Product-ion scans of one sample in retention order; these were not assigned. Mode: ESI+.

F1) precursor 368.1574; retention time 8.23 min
50-100%: [209.065	268.260]
10-50%: [144.073	181.072	210.070	227.076	237.060	238.064	269.262]
0-10%: [255.076]

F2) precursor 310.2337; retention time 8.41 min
50-100%: [293.207]
10-50%: [215.077	247.201	265.213	275.196	276.199	279.228	294.211]
0-10%: [223.128	292.223]

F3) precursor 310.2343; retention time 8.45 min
50-100%: [159.014	263.077]
10-50%: [159.110	161.091	163.106	165.122	169.118	247.202	248.206	275.197]

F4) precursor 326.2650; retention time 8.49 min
50-100%: [167.054]
10-50%: [168.057	185.065	195.049	213.061	262.127	280.140	281.144]
0-10%: [212.076	224.079]

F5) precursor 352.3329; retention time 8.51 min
50-100%: [109.041	227.195	241.093]
10-50%: [123.111	137.100	168.862	169.998	215.115	225.097	250.099]

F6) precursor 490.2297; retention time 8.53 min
50-100%: [219.143	267.145]
10-50%: [120.074	171.144	199.139	247.141	248.143	267.074	398.168	490.231]

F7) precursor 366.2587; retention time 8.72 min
50-100%: [320.253]
10-50%: [171.006	194.108	200.965	263.078	264.079	321.257	322.258	366.259]
0-10%: [137.102]

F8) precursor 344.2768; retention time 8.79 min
50-100%: [161.126	245.221	283.259]
10-50%: [133.094	135.110	147.110	170.091	240.227	263.232	323.236]

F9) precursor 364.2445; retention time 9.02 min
50-100%: [178.957	180.974	318.237	324.323	364.243]
10-50%: [174.143	194.955	196.970	320.255	324.358]

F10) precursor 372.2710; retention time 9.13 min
50-100%: [324.324]
10-50%: [245.222	283.259	325.326]
0-10%: [142.116	154.114	263.232	268.257	326.334	369.382]

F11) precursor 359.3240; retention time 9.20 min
50-100%: [135.111	149.125	169.115	175.143	243.206	261.217	318.236]
10-50%: [161.128	174.140	187.072]

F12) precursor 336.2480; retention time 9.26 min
50-100%: [220.125]
10-50%: [171.005	206.107	221.129	278.245	295.270]
0-10%: [147.040	151.105	223.173	296.269]

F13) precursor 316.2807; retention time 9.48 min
50-100%: [255.227	313.363]
10-50%: [155.101	161.126	169.117	219.169	235.845	256.229	298.269	312.358]

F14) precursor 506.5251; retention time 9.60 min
50-100%: [268.296	506.527]
10-50%: [215.973	256.260	266.279	269.298	504.513]
0-10%: [239.232	267.282	318.235]

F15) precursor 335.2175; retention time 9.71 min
50-100%: [335.216]
10-50%: [220.125	245.221	263.232	280.262	318.236	332.216	332.328]
0-10%: [206.110	332.275]

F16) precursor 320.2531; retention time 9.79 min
50-100%: [131.872	135.920	155.989	172.857	203.137	219.171	279.090	282.311	318.235	318.314]

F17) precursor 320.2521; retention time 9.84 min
50-100%: [123.112	153.122	154.117	159.075	172.867	219.169	220.174	255.228	317.182	318.233]

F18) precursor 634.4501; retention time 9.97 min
50-100%: [247.201	291.227	318.238]
10-50%: [133.079	177.106	292.229	311.307	319.240	320.252	336.250]

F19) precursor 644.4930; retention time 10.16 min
50-100%: [318.236]
10-50%: [302.242	319.239]
0-10%: [133.079	177.107	303.246	320.249	336.247	346.268	459.278]

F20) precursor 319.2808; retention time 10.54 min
50-100%: [255.230]
10-50%: [121.007	135.108	173.127	199.144	205.101	215.862	218.883	219.168	261.147]

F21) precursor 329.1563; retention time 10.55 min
50-100%: [282.275]
10-50%: [247.238	265.248	283.279]
0-10%: [205.102	245.221	263.233	277.212	280.260	289.197]

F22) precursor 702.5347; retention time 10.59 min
50-100%: [133.080	177.106	291.227]
10-50%: [175.091	205.101	221.134	247.200	265.159	503.308	607.389]

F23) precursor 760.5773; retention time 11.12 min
50-100%: [571.471]
10-50%: [194.997	572.474	573.480]
0-10%: [177.105	184.068	261.218	506.528	577.519	593.454]

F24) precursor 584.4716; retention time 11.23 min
50-100%: [133.079	177.107	371.223]
10-50%: [134.082	178.108	221.132	256.260	283.172	283.261	327.199]

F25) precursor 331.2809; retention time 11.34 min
50-100%: [171.012	184.022	206.110	220.125	227.195	239.232	282.273]
10-50%: [165.121	185.028	257.242]

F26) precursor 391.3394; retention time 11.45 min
50-100%: [133.079	149.017	195.117]
10-50%: [135.111	149.127	170.004	196.121	256.259	282.274	283.260]

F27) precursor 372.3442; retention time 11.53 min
50-100%: [311.291]
10-50%: [137.101	312.295	354.333	368.423	369.294	369.425]
0-10%: [283.259	324.321	370.300]

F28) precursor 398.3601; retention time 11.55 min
50-100%: [142.116]
10-50%: [158.148	160.127	283.260	311.290	379.310]
0-10%: [295.272	296.291	346.178	396.418]

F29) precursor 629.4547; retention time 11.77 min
50-100%: [195.132]
10-50%: [139.068	149.126	151.142	167.137	196.136	283.259	318.237	434.316]
0-10%: [220.125]

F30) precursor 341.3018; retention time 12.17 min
50-100%: [284.291]
10-50%: [121.095	167.988	280.260	283.259	285.295]
0-10%: [135.111	149.127	161.127	284.265]

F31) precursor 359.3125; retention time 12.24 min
50-100%: [142.116	149.126	174.142	219.170	255.227	310.305]
10-50%: [141.084	261.215	318.239	341.303]

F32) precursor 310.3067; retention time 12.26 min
50-100%: [121.095	135.109	247.201	263.077	268.295	270.274]
10-50%: [128.100	149.126	179.138	292.296]

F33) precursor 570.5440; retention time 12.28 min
50-100%: [283.259	311.291]
10-50%: [284.262	312.294	570.545]
0-10%: [284.291	285.265	313.296]

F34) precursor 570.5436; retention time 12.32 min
50-100%: [283.259	311.291]
10-50%: [284.263	312.294	570.545]
0-10%: [133.079	284.290	285.265	313.296]

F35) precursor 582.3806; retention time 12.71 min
50-100%: [124.080]
10-50%: [122.090	347.174]
0-10%: [123.086	125.083	291.111	298.306	311.291	348.177	403.238]

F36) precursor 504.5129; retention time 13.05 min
50-100%: [268.296]
10-50%: [269.299]
0-10%: [239.232	256.259	266.280	504.513]

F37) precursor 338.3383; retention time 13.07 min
50-100%: [135.111	220.125	296.330]
10-50%: [125.090	142.116	153.122	163.143	256.261	321.311	338.339]

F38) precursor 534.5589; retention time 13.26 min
50-100%: [296.328	534.560]
10-50%: [297.331	531.385]
0-10%: [239.232	254.279	256.260	268.296	282.275	532.389]

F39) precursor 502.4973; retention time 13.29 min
50-100%: [268.296]
10-50%: [266.280]
0-10%: [239.232	256.259	264.265	267.284	269.299]

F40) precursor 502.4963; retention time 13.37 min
50-100%: [268.296]
10-50%: [266.280]
0-10%: [239.232	256.259	264.264	267.283	269.299]

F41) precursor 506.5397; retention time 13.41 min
50-100%: [268.296]
10-50%: [266.280	269.299]
0-10%: [239.232	256.259	267.283	504.512]

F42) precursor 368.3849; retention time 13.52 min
50-100%: [256.259	368.386]
10-50%: [155.008	176.138	244.151	283.259	284.290	320.253	324.320	366.367]

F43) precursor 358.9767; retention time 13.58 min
50-100%: [355.279	358.977]
10-50%: [174.143	279.229	283.171	316.222	318.237	356.281	357.223	357.259]

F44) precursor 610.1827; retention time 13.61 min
50-100%: [355.067]
10-50%: [133.079	221.079	266.995	281.048	299.057	318.237	356.068	357.066	400.981]

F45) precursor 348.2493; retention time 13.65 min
50-100%: [302.242	345.187]
10-50%: [124.081	151.091	210.104	222.142	248.123	303.243	304.256	346.190]

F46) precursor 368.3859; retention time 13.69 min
50-100%: [368.386]
10-50%: [256.259]
0-10%: [147.085	176.138	244.152	257.262	283.263	284.292	320.254	324.321]

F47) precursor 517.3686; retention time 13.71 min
50-100%: [282.275	517.370]
10-50%: [268.295	282.312	283.279	515.354]
0-10%: [283.315	347.175	513.408	514.416]

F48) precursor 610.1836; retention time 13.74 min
50-100%: [355.067]
10-50%: [147.059	221.079	266.995	281.048	318.237	356.068	357.065	400.982	606.426]

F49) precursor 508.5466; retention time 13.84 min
50-100%: [268.296	506.528]
10-50%: [266.280	269.299	508.543]
0-10%: [239.232	256.259	267.284	504.512	505.515]

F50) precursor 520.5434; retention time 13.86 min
50-100%: [282.276	517.369	520.543]
10-50%: [268.296	269.299	282.311	283.280	283.314	284.288	518.375]

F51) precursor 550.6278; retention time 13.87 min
50-100%: [550.628]
10-50%: [266.280	268.295	504.513	506.529	507.532]
0-10%: [256.259	505.514	508.537	547.376]

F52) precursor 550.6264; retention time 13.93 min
50-100%: [550.628]
10-50%: [266.280	268.295	504.514	506.528	507.532]
0-10%: [158.147	267.284	505.517	547.378]

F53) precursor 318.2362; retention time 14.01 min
50-100%: [219.169]
10-50%: [136.105	205.033	215.031	220.174	255.227	305.181	315.174	316.208	318.238]

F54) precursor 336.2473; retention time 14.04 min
50-100%: [206.110	220.125	240.264	280.259	297.286]
10-50%: [212.137	215.029	227.195	295.272	336.249]

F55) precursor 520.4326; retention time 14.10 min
50-100%: [270.239	298.270	520.432]
10-50%: [268.296	271.242	282.276	284.290	299.274	517.369]
0-10%: [266.281]

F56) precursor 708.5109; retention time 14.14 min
50-100%: [233.171	551.327	607.390]
10-50%: [137.101	318.235	495.264	552.332	608.394	663.454	664.455]

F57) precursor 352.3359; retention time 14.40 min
50-100%: [113.957	137.100	168.861	203.856	215.859	217.857	222.838	233.846	268.872	271.777]

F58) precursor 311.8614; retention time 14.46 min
50-100%: [164.867	172.855	185.886	200.863	212.863]
10-50%: [137.957	161.091	170.861	224.827	237.873]

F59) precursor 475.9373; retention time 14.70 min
50-100%: [137.101	233.171]
10-50%: [138.104	217.028	218.861	219.026	262.851	326.962	347.175	371.794]

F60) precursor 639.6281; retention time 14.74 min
50-100%: [133.043	171.150	311.308	329.320	507.316	605.424]
10-50%: [241.228	269.259	277.108	312.311]

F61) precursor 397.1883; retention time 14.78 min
50-100%: [159.979	275.881	311.957	338.879	340.753	356.062	356.321	356.925	357.064	393.294]

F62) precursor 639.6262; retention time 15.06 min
50-100%: [311.310	329.319]
10-50%: [133.044	149.038	312.312	507.319	557.122	605.426	606.433	639.630]

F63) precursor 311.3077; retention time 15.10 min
50-100%: [248.855	256.258	268.907	272.874]
10-50%: [224.828	250.895	255.863	265.857	267.858	293.857]

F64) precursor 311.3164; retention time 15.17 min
50-100%: [185.888	223.844]
10-50%: [158.992	164.869	184.897	197.037	207.829	250.896	253.873	256.861]

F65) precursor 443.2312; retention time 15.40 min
50-100%: [233.171	262.853	273.886	328.961	330.320	423.183]
10-50%: [228.970	242.954	265.012	431.076]

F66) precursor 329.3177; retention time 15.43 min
50-100%: [244.793	254.865	285.276]
10-50%: [174.985	185.887	225.839	251.945	271.885	311.310	326.860]

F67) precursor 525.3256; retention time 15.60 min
50-100%: [507.320]
10-50%: [233.980	286.028	309.991	367.132	398.939	433.944	469.755	508.322	509.314]

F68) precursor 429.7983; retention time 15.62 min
50-100%: [233.171	426.356]
10-50%: [133.044	269.149	310.156	325.761	330.849	369.197	372.148	379.773]

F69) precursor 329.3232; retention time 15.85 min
50-100%: [226.865	227.836]
10-50%: [144.951	157.893	187.889	202.995	225.853	245.880	252.837	272.280]

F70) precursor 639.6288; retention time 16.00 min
50-100%: [133.043	311.310	329.322]
10-50%: [149.038	157.134	281.264	312.312	330.321	605.420	639.627]

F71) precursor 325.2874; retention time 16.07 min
50-100%: [201.868	214.885	241.938	279.091	280.092]
10-50%: [159.135	187.079	190.832	193.928	201.038]

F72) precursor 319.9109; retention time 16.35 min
50-100%: [191.937	230.888	246.191	255.871	258.858	265.891	275.885	279.091]
10-50%: [220.903	225.121]

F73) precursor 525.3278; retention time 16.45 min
50-100%: [507.314]
10-50%: [152.062	233.983	350.974	359.808	365.144	375.936	427.756	487.957	508.314]

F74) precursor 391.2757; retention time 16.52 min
50-100%: [149.016]
10-50%: [129.049	148.927	205.876	213.948	235.863	256.261	272.816	296.853	297.832]

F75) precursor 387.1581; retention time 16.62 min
50-100%: [129.048	132.058	149.016	167.027	321.047]
10-50%: [259.184	279.152	342.949	343.172	371.318]

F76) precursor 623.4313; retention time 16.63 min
50-100%: [605.425]
10-50%: [171.151	291.123	307.120	476.703	477.268	507.316	508.315	606.426	607.427]

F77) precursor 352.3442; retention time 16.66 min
50-100%: [311.309]
10-50%: [171.151	185.167	203.176	227.195	227.214	309.292	312.313	329.319	330.323]

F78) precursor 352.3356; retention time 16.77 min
50-100%: [311.309	329.320]
10-50%: [312.312	330.324	352.337]
0-10%: [199.181	227.214	241.230	309.294	331.323]

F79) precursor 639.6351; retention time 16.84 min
50-100%: [133.043	171.150	311.309]
10-50%: [241.229	312.314	329.320	371.312	387.308	508.319	605.427]

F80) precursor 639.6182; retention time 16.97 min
50-100%: [311.308	329.320	507.316	605.423]
10-50%: [330.323	371.314	387.311	508.318	509.314	606.426]

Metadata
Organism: Aspergillus niger
MS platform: impact II
Study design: Aspergillus niger ATCC 1015 was grown in three different media (YPD, AF6 and EG:JM) to compare its metabolite profiles.
Strain: ATCC 1015
Medium: YPD
Project: Aspergillus niger ATCC 1015 in different media
